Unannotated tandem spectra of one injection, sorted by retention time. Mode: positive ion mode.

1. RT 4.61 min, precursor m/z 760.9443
525.281 (0.01) / 524.292 (0.06) / 523.288 (0.21) / 522.284 (0.64) / 506.276 (0.03) / 505.275 (0.09) / 504.274 (0.27) / 501.306 (0.02) / 500.300 (0.03) / 488.260 (0.03) / 487.268 (0.06) / 486.264 (0.24) / 483.292 (0.05) / 482.291 (0.18) / 466.284 (0.09) / 465.284 (0.30) / 465.198 (0.02) / 464.281 (1.00) / 339.265 (0.04) / 208.065 (0.02) / 147.998 (0.03) / 126.015 (0.02)

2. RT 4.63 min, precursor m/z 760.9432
525.285 (0.02) / 524.291 (0.05) / 523.288 (0.19) / 522.285 (0.56) / 522.195 (0.05) / 506.271 (0.02) / 505.276 (0.09) / 504.275 (0.28) / 504.186 (0.02) / 500.304 (0.03) / 488.265 (0.02) / 487.268 (0.07) / 486.263 (0.25) / 483.298 (0.04) / 482.290 (0.11) / 466.284 (0.10) / 465.285 (0.30) / 464.281 (1.00) / 339.260 (0.03) / 208.062 (0.02) / 201.163 (0.02) / 148.002 (0.04)

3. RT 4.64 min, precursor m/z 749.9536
500.300 (0.02) / 483.293 (0.04) / 482.291 (0.11) / 467.277 (0.02) / 466.283 (0.09) / 465.284 (0.30) / 464.280 (1.00) / 339.266 (0.03) / 288.126 (0.01) / 215.175 (0.01) / 208.059 (0.02) / 201.163 (0.02) / 175.145 (0.01) / 126.018 (0.01)

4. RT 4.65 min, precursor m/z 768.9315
545.270 (0.02) / 544.277 (0.03) / 524.288 (0.03) / 523.293 (0.09) / 522.283 (0.33) / 522.189 (0.02) / 505.297 (0.03) / 505.268 (0.02) / 504.273 (0.15) / 502.228 (0.09) / 500.305 (0.03) / 487.263 (0.03) / 486.259 (0.08) / 482.298 (0.07) / 466.284 (0.09) / 465.281 (0.29) / 464.281 (1.00) / 464.207 (0.07) / 339.265 (0.06) / 208.064 (0.04) / 201.161 (0.07) / 126.017 (0.02)

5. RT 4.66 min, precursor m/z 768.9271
544.272 (0.05) / 524.284 (0.04) / 523.289 (0.10) / 522.287 (0.37) / 505.272 (0.03) / 504.272 (0.15) / 503.223 (0.03) / 502.232 (0.05) / 500.302 (0.02) / 487.264 (0.04) / 486.262 (0.11) / 483.289 (0.03) / 482.287 (0.07) / 466.281 (0.07) / 465.285 (0.26) / 464.280 (1.00) / 339.271 (0.05) / 321.251 (0.02) / 302.151 (0.02) / 215.178 (0.02) / 208.062 (0.04) / 201.163 (0.03)

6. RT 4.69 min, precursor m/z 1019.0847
1001.608 (0.02) / 1001.537 (0.03) / 1000.613 (0.03) / 999.602 (0.05) / 999.551 (0.03) / 966.503 (0.02) / 965.495 (0.02) / 544.273 (0.06) / 524.288 (0.06) / 523.289 (0.28) / 522.284 (1.00) / 505.276 (0.03) / 504.275 (0.10) / 501.302 (0.03) / 500.304 (0.11) / 486.268 (0.03) / 484.293 (0.02) / 483.300 (0.09) / 482.290 (0.28) / 466.280 (0.07) / 465.285 (0.23) / 464.282 (0.73)

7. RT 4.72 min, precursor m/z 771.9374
544.263 (0.08) / 524.290 (0.06) / 524.260 (0.05) / 523.282 (0.22) / 522.285 (0.85) / 506.290 (0.03) / 505.268 (0.06) / 504.275 (0.30) / 502.207 (0.07) / 487.274 (0.07) / 486.263 (0.28) / 483.296 (0.03) / 482.289 (0.10) / 467.277 (0.05) / 466.282 (0.13) / 465.282 (0.34) / 464.281 (1.00) / 339.267 (0.06) / 215.181 (0.03) / 208.060 (0.03) / 201.163 (0.06) / 147.998 (0.03)

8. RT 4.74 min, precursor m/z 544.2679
544.267 (1.00) / 542.236 (0.03) / 541.240 (0.02) / 540.257 (0.02) / 539.238 (0.01) / 527.349 (0.01) / 526.265 (0.05) / 524.245 (0.02) / 524.198 (0.02) / 518.187 (0.02) / 508.243 (0.02) / 503.242 (0.02) / 405.279 (0.01) / 361.256 (0.01)

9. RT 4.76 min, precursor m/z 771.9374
544.266 (0.13) / 524.276 (0.09) / 523.292 (0.33) / 522.283 (0.87) / 522.212 (0.16) / 506.265 (0.05) / 504.277 (0.41) / 503.218 (0.05) / 502.233 (0.10) / 488.269 (0.04) / 487.265 (0.10) / 486.264 (0.36) / 483.320 (0.07) / 483.287 (0.07) / 482.310 (0.05) / 466.283 (0.18) / 465.290 (0.33) / 464.280 (1.00) / 339.262 (0.09) / 274.275 (0.10) / 148.001 (0.06) / 126.014 (0.07)

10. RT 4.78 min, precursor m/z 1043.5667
968.507 (0.02) / 546.273 (0.09) / 546.198 (0.02) / 545.272 (0.27) / 545.183 (0.03) / 544.270 (1.00) / 544.161 (0.06) / 544.109 (0.04) / 524.302 (0.06) / 523.287 (0.14) / 522.281 (0.21) / 522.208 (0.02) / 507.274 (0.02) / 505.250 (0.05) / 504.273 (0.08) / 487.273 (0.05) / 486.264 (0.09) / 482.303 (0.04) / 466.290 (0.02) / 465.289 (0.04) / 464.272 (0.06) / 464.219 (0.03)

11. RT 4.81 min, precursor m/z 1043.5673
1043.571 (0.23) / 1039.549 (0.03) / 989.649 (0.04) / 546.276 (0.14) / 545.274 (0.33) / 545.227 (0.14) / 544.713 (0.03) / 544.266 (1.00) / 544.165 (0.07) / 524.292 (0.07) / 523.289 (0.16) / 522.289 (0.47) / 522.196 (0.08) / 507.339 (0.04) / 504.276 (0.10) / 504.184 (0.04) / 487.269 (0.04) / 482.291 (0.06) / 465.299 (0.05) / 465.270 (0.05) / 464.283 (0.28) / 464.248 (0.06)

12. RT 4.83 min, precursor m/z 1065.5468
1065.549 (0.29) / 1062.603 (0.05) / 1062.536 (0.05) / 1062.100 (0.06) / 1061.515 (0.06) / 1060.539 (0.05) / 1059.547 (0.05) / 1021.228 (0.05) / 986.370 (0.05) / 546.251 (0.11) / 546.180 (0.06) / 545.274 (0.45) / 544.271 (1.00) / 523.291 (0.05) / 522.268 (0.06) / 504.275 (0.08) / 464.258 (0.10) / 200.930 (0.05)

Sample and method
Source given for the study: animalia
MS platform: maXis
Preparation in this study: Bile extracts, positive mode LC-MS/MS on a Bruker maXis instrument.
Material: bile
Method: positive mode LC-MS/MS, maXis
Title: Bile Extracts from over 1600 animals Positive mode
